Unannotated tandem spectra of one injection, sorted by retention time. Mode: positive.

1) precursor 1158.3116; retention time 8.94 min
dominant [> 25 %]: [307.2633]
intermediate [5–25 %]: [1158.3096, 308.2669, 263.2381, 245.2265, 177.1118, 133.0861]
minor [≤ 5 %]: [89.0597]

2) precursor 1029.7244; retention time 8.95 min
dominant [> 25 %]: [307.2623]
intermediate [5–25 %]: [308.2657, 263.2378, 245.2280, 177.1130, 133.0863]
minor [≤ 5 %]: [309.2754]

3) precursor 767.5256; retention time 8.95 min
dominant [> 25 %]: [307.2632]
intermediate [5–25 %]: [729.9140, 729.3997, 707.8910, 707.3862, 308.2675, 263.2350, 177.1121, 133.0857, 89.0611]

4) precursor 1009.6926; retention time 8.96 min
dominant [> 25 %]: [1009.6885, 308.2669, 307.2626]
intermediate [5–25 %]: [309.2749, 263.2371, 245.2264, 177.1127, 133.0853, 89.0606]

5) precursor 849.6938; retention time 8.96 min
dominant [> 25 %]: [849.6945, 307.2623]
intermediate [5–25 %]: [662.6158, 661.6161, 308.2664, 263.2377, 245.2258, 177.1118, 165.0916, 133.0864]

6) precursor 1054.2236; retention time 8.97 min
dominant [> 25 %]: [1054.2142, 307.2628]
intermediate [5–25 %]: [761.9821, 761.4769, 309.2764, 308.2665, 263.2376, 177.1127, 133.0863]
minor [≤ 5 %]: [245.2234]

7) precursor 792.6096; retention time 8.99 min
dominant [> 25 %]: [364.2439, 307.2620]
intermediate [5–25 %]: [792.6088, 605.5502, 365.2490, 261.1810]
minor [≤ 5 %]: [308.2652, 133.0855]

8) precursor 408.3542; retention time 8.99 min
dominant [> 25 %]: [264.2694, 184.0740]
intermediate [5–25 %]: [265.2730, 185.0770, 184.0412, 165.0914, 125.0002]
minor [≤ 5 %]: [266.2740]

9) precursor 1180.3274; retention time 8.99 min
dominant [> 25 %]: [1180.3248, 307.2633]
intermediate [5–25 %]: [871.0841, 308.2671, 263.2372, 245.2258, 177.1119, 133.0865]
minor [≤ 5 %]: [870.5766, 351.2887]

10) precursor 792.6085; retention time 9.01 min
dominant [> 25 %]: [364.2443, 307.2633]
intermediate [5–25 %]: [365.2483, 308.2660, 261.1806, 133.0864]
minor [≤ 5 %]: [792.6125, 605.5500, 184.0754, 114.0912]

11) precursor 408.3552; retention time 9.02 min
dominant [> 25 %]: [264.2695, 184.0738]
intermediate [5–25 %]: [265.2696, 185.0746, 125.0011]
minor [≤ 5 %]: [165.0916, 86.0989]

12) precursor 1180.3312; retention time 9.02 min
dominant [> 25 %]: [1180.3225, 307.2635]
intermediate [5–25 %]: [870.5792, 308.2661, 263.2378, 177.1124, 133.0857]
minor [≤ 5 %]: [871.0822, 245.2263]

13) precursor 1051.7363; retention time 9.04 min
dominant [> 25 %]: [307.2630]
intermediate [5–25 %]: [308.2671, 263.2377, 177.1125, 133.0867]
minor [≤ 5 %]: [245.2261, 89.0597]

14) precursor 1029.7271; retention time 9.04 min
dominant [> 25 %]: [307.2633]
intermediate [5–25 %]: [309.2769, 308.2656, 263.2375, 177.1115, 133.0849, 89.0610]
minor [≤ 5 %]: [739.4655, 245.2257]

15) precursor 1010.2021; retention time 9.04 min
dominant [> 25 %]: [1010.1910, 307.2632]
intermediate [5–25 %]: [309.2731, 308.2663, 263.2365, 245.2259, 177.1125, 133.0864]

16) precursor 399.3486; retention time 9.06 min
dominant [> 25 %]: [184.0731, 165.0908]
intermediate [5–25 %]: [364.2477, 264.2685, 261.1805, 166.0938, 158.1159, 148.0974, 114.0929, 100.0782]

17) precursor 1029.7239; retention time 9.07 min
dominant [> 25 %]: [307.2636]
intermediate [5–25 %]: [309.2766, 308.2678, 263.2363, 245.2274, 177.1132, 133.0862]
minor [≤ 5 %]: [739.4671, 89.0610]

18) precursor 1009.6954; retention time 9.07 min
dominant [> 25 %]: [1009.6889, 307.2634]
intermediate [5–25 %]: [309.2710, 308.2677, 263.2398, 177.1129, 133.0862, 89.0611]
minor [≤ 5 %]: [245.2253]

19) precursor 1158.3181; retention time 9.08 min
dominant [> 25 %]: [307.2632]
intermediate [5–25 %]: [1158.3096, 308.2664, 263.2375, 245.2250, 177.1122, 133.0857]
minor [≤ 5 %]: [89.0600]

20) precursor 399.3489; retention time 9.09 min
dominant [> 25 %]: [364.2421, 264.2678, 184.0739, 165.0915]
intermediate [5–25 %]: [261.1832, 166.0942, 158.1176, 148.0981, 137.0975, 114.0924]

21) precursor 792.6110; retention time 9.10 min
dominant [> 25 %]: [364.2444, 307.2625]
intermediate [5–25 %]: [605.5534, 365.2482, 308.2670, 263.2380, 261.1811, 133.0856]
minor [≤ 5 %]: [184.0732, 114.0917]

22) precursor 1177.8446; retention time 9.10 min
dominant [> 25 %]: [307.2633]
intermediate [5–25 %]: [308.2667, 263.2372, 245.2254, 177.1128, 133.0862]
minor [≤ 5 %]: [870.5790, 309.2734]

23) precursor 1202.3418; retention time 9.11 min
dominant [> 25 %]: [1202.3335, 307.2630]
intermediate [5–25 %]: [308.2673, 263.2364, 245.2269, 177.1122, 133.0866]
minor [≤ 5 %]: [892.5905, 309.2754, 289.2511]

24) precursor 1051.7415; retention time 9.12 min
dominant [> 25 %]: [307.2626]
intermediate [5–25 %]: [309.2759, 308.2665, 263.2355, 177.1130, 133.0861, 89.0612]
minor [≤ 5 %]: [245.2260]

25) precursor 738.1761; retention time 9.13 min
dominant [> 25 %]: [307.2625]
intermediate [5–25 %]: [685.8842, 685.3724, 663.3686, 309.2809, 308.2642, 263.2363, 245.2270, 184.0733, 133.0883]

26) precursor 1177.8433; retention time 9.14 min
dominant [> 25 %]: [307.2630]
intermediate [5–25 %]: [870.5800, 308.2663, 263.2376, 245.2256, 177.1119, 133.0860]
minor [≤ 5 %]: [871.0786]

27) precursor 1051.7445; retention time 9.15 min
dominant [> 25 %]: [307.2631]
intermediate [5–25 %]: [308.2665, 263.2349, 177.1115, 133.0869, 89.0610]
minor [≤ 5 %]: [761.4759, 245.2249]

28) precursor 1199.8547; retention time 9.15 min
dominant [> 25 %]: [307.2631]
intermediate [5–25 %]: [308.2663, 263.2354, 177.1117, 133.0861]
minor [≤ 5 %]: [245.2260]

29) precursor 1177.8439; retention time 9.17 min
dominant [> 25 %]: [307.2631]
intermediate [5–25 %]: [308.2669, 263.2373, 245.2266, 177.1113, 133.0864]

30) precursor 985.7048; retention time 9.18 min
dominant [> 25 %]: [307.2630]
intermediate [5–25 %]: [309.2761, 308.2674, 263.2363, 177.1122, 133.0858, 89.0609]
minor [≤ 5 %]: [245.2260, 184.0748]

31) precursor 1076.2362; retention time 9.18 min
dominant [> 25 %]: [1076.2300, 307.2631]
intermediate [5–25 %]: [309.2733, 308.2666, 263.2359, 177.1113, 133.0855, 89.0608]
minor [≤ 5 %]: [245.2253]

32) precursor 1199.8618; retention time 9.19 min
dominant [> 25 %]: [307.2628]
intermediate [5–25 %]: [308.2661, 263.2375, 245.2258, 177.1118, 133.0867]
minor [≤ 5 %]: [89.0601]

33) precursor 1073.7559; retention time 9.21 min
dominant [> 25 %]: [307.2631]
intermediate [5–25 %]: [1070.7615, 1070.2518, 309.2697, 308.2656, 263.2370, 177.1125, 133.0860]
minor [≤ 5 %]: [245.2243]

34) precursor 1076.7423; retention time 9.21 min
dominant [> 25 %]: [1076.7404, 307.2633]
intermediate [5–25 %]: [308.2675, 263.2374, 245.2244, 177.1125, 133.0860]
minor [≤ 5 %]: [309.2745, 89.0593]

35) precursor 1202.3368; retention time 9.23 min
dominant [> 25 %]: [1202.3351, 308.2667, 307.2637]
intermediate [5–25 %]: [892.5930, 309.2715, 263.2378, 245.2255, 177.1120, 133.0861]
minor [≤ 5 %]: [893.0900]

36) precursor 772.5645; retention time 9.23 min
dominant [> 25 %]: [307.2625]
intermediate [5–25 %]: [769.8510, 769.5121, 769.1812, 308.2665, 245.2258, 184.0737, 177.1132, 133.0872, 89.0609]

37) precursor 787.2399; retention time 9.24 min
dominant [> 25 %]: [364.2430, 307.2638, 184.0730]
intermediate [5–25 %]: [784.5326, 605.5554, 308.2664, 263.2368, 245.2254, 165.0929, 133.0856]

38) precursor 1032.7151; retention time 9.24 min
dominant [> 25 %]: [1032.7158, 307.2631]
intermediate [5–25 %]: [309.2777, 308.2665, 263.2354, 245.2269, 177.1132, 133.0858]
minor [≤ 5 %]: [89.0606]

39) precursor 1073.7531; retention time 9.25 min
dominant [> 25 %]: [307.2632]
intermediate [5–25 %]: [1070.7517, 1070.2603, 309.2747, 308.2657, 263.2367, 177.1118, 133.0862, 89.0609]
minor [≤ 5 %]: [245.2257]

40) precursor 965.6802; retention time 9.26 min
dominant [> 25 %]: [307.2628]
intermediate [5–25 %]: [309.2761, 308.2671, 263.2369, 245.2266, 177.1125, 133.0855, 89.0607]

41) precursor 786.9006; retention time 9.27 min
dominant [> 25 %]: [307.2628, 184.0742]
intermediate [5–25 %]: [783.8555, 364.2451, 309.2761, 308.2654, 263.2366, 245.2258, 177.1131, 133.0871]

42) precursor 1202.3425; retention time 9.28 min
dominant [> 25 %]: [1202.3357, 307.2635]
intermediate [5–25 %]: [308.2664, 263.2360, 245.2281, 177.1123, 133.0861]
minor [≤ 5 %]: [893.0941, 309.2721, 89.0608]

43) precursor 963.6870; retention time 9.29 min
dominant [> 25 %]: [307.2630]
intermediate [5–25 %]: [309.2736, 308.2671, 263.2358, 245.2279, 177.1127, 133.0857, 89.0608]

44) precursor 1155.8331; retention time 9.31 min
dominant [> 25 %]: [307.2632]
intermediate [5–25 %]: [308.2667, 263.2361, 245.2259, 177.1131, 133.0859]

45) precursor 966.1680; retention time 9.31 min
dominant [> 25 %]: [307.2633]
intermediate [5–25 %]: [966.1647, 309.2731, 308.2666, 263.2361, 177.1116, 133.0861]
minor [≤ 5 %]: [245.2261, 89.0605]

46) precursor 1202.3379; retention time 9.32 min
dominant [> 25 %]: [1202.3339, 307.2632]
intermediate [5–25 %]: [308.2657, 263.2370, 245.2254, 177.1116, 133.0861]
minor [≤ 5 %]: [893.0948, 309.2754]

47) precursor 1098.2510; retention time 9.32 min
dominant [> 25 %]: [1098.2438, 307.2632]
intermediate [5–25 %]: [308.2669, 263.2364, 177.1128, 133.0860, 89.0599]
minor [≤ 5 %]: [245.2276]

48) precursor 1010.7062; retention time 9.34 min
dominant [> 25 %]: [307.2628]
intermediate [5–25 %]: [1010.6967, 309.2753, 308.2668, 263.2365, 177.1113, 133.0862]
minor [≤ 5 %]: [245.2250, 89.0611]

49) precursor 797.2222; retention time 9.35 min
dominant [> 25 %]: [308.2659, 307.2626]
intermediate [5–25 %]: [794.5463, 365.2480, 364.2458, 263.2370, 245.2241, 184.0732, 177.1126, 133.0867]

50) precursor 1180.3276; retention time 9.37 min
dominant [> 25 %]: [1180.3223, 307.2635]
intermediate [5–25 %]: [308.2665, 263.2369, 245.2262, 177.1125, 133.0863]
minor [≤ 5 %]: [871.0814, 870.5825]

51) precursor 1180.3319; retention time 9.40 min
dominant [> 25 %]: [1180.3213, 307.2632]
intermediate [5–25 %]: [308.2673, 263.2360, 245.2263, 177.1120, 133.0860]
minor [≤ 5 %]: [871.0805, 870.5797, 309.2719]

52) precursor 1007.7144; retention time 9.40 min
dominant [> 25 %]: [307.2637]
intermediate [5–25 %]: [309.2748, 308.2673, 263.2380, 245.2261, 177.1125, 133.0857, 89.0610]

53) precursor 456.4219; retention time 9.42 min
dominant [> 25 %]: [456.4202, 189.1149]
intermediate [5–25 %]: [429.3905, 428.3851, 190.1209, 187.0365, 184.0731, 176.1089, 165.0894, 164.1073]

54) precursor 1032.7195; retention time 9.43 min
dominant [> 25 %]: [307.2633]
intermediate [5–25 %]: [1032.7128, 309.2752, 308.2664, 263.2367, 177.1115, 133.0862]
minor [≤ 5 %]: [245.2242, 89.0606]

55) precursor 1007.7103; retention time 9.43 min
dominant [> 25 %]: [307.2631]
intermediate [5–25 %]: [309.2743, 308.2670, 263.2377, 177.1123, 133.0862]
minor [≤ 5 %]: [245.2275, 89.0610]

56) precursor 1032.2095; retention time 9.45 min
dominant [> 25 %]: [1032.2059, 307.2634]
intermediate [5–25 %]: [309.2779, 308.2679, 263.2378, 245.2262, 177.1120, 133.0864]
minor [≤ 5 %]: [739.4647]

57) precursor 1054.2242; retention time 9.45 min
dominant [> 25 %]: [1054.2177, 308.2676, 307.2628]
intermediate [5–25 %]: [309.2744, 263.2371, 177.1127, 133.0867]
minor [≤ 5 %]: [245.2255, 89.0609]

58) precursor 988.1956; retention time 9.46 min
dominant [> 25 %]: [307.2628]
intermediate [5–25 %]: [309.2765, 308.2677, 263.2372, 245.2264, 177.1116, 133.0867]
minor [≤ 5 %]: [89.0609]

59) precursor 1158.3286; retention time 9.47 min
dominant [> 25 %]: [307.2634]
intermediate [5–25 %]: [308.2665, 263.2372, 245.2264, 177.1119, 133.0864]
minor [≤ 5 %]: [351.2891, 89.0606]

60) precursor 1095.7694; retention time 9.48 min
dominant [> 25 %]: [307.2631]
intermediate [5–25 %]: [1092.7681, 1092.2698, 1091.7686, 308.2674, 263.2370, 177.1123, 133.0859, 89.0609]
minor [≤ 5 %]: [309.2743]

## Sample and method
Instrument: maXis
Run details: run type: blank; method: C18 RP-UHPLC, positive mode, maXis Impact
Project: GFOP - Food - Plate8 normalLQ
Repository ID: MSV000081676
